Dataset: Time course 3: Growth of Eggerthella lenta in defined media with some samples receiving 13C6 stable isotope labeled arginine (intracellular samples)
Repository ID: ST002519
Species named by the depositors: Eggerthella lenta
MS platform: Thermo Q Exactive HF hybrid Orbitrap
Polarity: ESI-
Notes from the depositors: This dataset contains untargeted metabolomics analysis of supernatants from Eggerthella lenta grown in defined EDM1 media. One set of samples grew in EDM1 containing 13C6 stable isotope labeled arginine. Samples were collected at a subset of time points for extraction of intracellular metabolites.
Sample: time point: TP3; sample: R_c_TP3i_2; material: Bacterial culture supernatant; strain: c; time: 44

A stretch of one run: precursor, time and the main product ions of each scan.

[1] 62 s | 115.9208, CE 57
peaks = [(56.858,113),(61.276,114),(66.536,130),(99.331,132),(99.926,999),(101.751,127),(115.921,173)]

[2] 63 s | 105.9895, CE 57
peaks = [(59.996,999),(105.990,116)]

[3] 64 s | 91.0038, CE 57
peaks = [(63.840,844),(76.297,999)]

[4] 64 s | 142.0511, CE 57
peaks = [(85.930,56),(99.926,211),(100.953,98),(101.926,62),(115.921,999),(116.051,86),(121.951,76),(126.035,65)]

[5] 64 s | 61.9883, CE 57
peaks = [(61.988,999)]

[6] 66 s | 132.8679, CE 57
peaks = [(101.090,8),(132.868,999)]

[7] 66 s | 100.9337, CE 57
peaks = [(83.983,924),(100.933,999)]

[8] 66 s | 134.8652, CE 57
peaks = [(75.798,22),(86.081,18),(100.307,19),(118.430,24),(134.865,999)]

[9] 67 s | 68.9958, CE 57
peaks = [(68.996,999)]

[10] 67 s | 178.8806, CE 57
peaks = [(57.976,999),(114.936,475),(178.880,894)]

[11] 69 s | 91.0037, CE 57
peaks = [(56.515,910),(63.312,988),(75.697,999)]

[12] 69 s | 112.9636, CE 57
peaks = [(68.996,999)]
